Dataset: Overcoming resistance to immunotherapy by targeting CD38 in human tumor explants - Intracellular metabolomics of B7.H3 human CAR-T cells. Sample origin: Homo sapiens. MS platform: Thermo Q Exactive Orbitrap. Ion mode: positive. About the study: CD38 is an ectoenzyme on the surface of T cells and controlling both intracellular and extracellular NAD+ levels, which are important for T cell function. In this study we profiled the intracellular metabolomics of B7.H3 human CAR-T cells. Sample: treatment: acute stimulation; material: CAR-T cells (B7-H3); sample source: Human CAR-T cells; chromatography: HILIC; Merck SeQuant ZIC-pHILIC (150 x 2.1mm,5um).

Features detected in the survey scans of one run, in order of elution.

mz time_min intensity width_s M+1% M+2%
256.093 2.45 5.0e5 24 - -
277.082 2.45 4.8e5 20 - -
85.040 2.45 4.8e5 16 - -
190.062 2.45 4.1e5 14 - -
178.087 2.45 3.4e5 22 - -
152.071 2.45 3.0e5 16 - -
271.056 2.45 3.0e5 24 - -
174.113 2.45 3.0e5 29 - -
171.065 2.45 2.9e5 9 - -
169.134 2.47 1.1e6 20 - -
178.061 2.47 7.0e5 14 - -
261.048 2.47 3.5e5 21 - -
238.119 2.49 3.1e6 21 11 -
203.103 2.49 2.7e6 21 9 -
264.108 2.49 2.3e6 17 - -
160.076 2.49 2.3e6 12 - -
236.103 2.49 1.8e6 22 - -
329.135 2.49 4.2e5 21 - -
299.088 2.49 4.2e5 39 - -
124.076 2.49 4.0e5 15 - -
200.093 2.49 3.8e5 26 - -
267.098 2.51 1.8e6 20 13 -
222.053 2.51 1.7e6 10 - -
198.053 2.51 1.6e6 12 - -
241.119 2.51 9.9e5 28 - -
285.108 2.51 7.8e5 21 - -
295.093 2.51 6.3e5 26 - -
237.135 2.51 6.1e5 31 - -
272.151 2.51 6.0e5 28 - -
136.064 2.51 4.4e5 9 - -
165.066 2.52 1.3e6 44 - -
109.076 2.52 8.8e5 21 - -
222.040 2.52 8.2e5 19 - -
220.082 2.52 5.9e5 15 - -
135.067 2.52 3.4e5 27 - -
172.097 2.52 3.3e5 29 - -
255.061 2.54 1.3e6 17 - -
167.093 2.54 8.0e5 12 - -
317.075 2.54 3.7e5 20 - -
257.063 2.54 3.0e5 13 - -
203.082 2.56 8.2e5 20 - -
183.113 2.56 7.0e5 21 - -
138.092 2.56 5.1e5 14 - -
153.066 2.58 1.6e6 36 - -
157.072 2.58 3.5e5 20 - -
204.113 2.58 3.4e5 26 - -
192.088 2.58 3.1e5 10 - -
210.124 2.58 3.0e5 19 - -
182.082 2.60 1.5e6 15 - -
175.087 2.60 4.5e5 13 - -
293.125 2.60 4.1e5 53 - -
258.109 2.60 3.7e5 19 - -
243.107 2.60 3.2e5 15 - -
127.050 2.62 2.3e6 13 - -
271.043 2.62 4.9e5 13 - -
110.060 2.62 4.5e5 20 - -
230.066 2.62 4.5e5 15 - -
432.115 2.62 3.8e5 22 - -
113.035 2.64 6.0e5 12 - -
237.087 2.64 4.8e5 29 - -
152.100 2.64 4.1e5 12 - -
302.161 2.64 3.2e5 41 - -
262.130 2.64 3.2e5 22 - -
238.083 2.64 2.9e5 20 - -
126.103 2.66 1.9e6 7 - -
153.114 2.66 1.1e6 6 - -
128.118 2.66 1.1e6 5 - -
87.092 2.66 7.8e5 8 - -
178.109 2.66 7.3e5 9 - -
116.017 2.66 5.8e5 8 - -
99.075 2.66 3.0e5 9 - -
167.076 2.68 3.2e5 8 - -
137.071 2.70 3.1e6 36 - -
110.024 2.70 1.7e6 17 - -
218.093 2.70 1.5e6 28 - -
168.123 2.70 1.5e6 15 - -
228.098 2.70 1.3e6 16 - -
228.048 2.70 1.1e6 20 - -
256.082 2.70 8.1e5 17 - -
229.071 2.70 7.8e5 14 - -
184.085 2.70 7.5e5 16 - -
112.076 2.70 4.7e5 21 - -
233.092 2.70 4.5e5 38 - -
105.045 2.70 4.5e5 19 - -
99.092 2.70 4.2e5 17 - -
156.113 2.70 3.4e5 16 - -
172.108 2.70 3.2e5 19 - -
227.103 2.72 2.5e6 23 - -
295.140 2.72 8.9e5 35 - -
157.170 2.72 7.1e5 44 - -
182.045 2.72 6.4e5 27 - -
89.060 2.72 5.7e5 15 - -
198.076 2.72 5.2e5 30 - -
249.106 2.72 4.3e5 30 - -
208.120 2.74 5.1e5 9 - -
286.104 2.74 4.5e5 22 - -
205.098 2.74 4.4e5 12 - -
250.092 2.74 3.3e5 19 - -
125.060 2.74 3.1e5 31 - -
182.104 2.74 3.0e5 8 - -
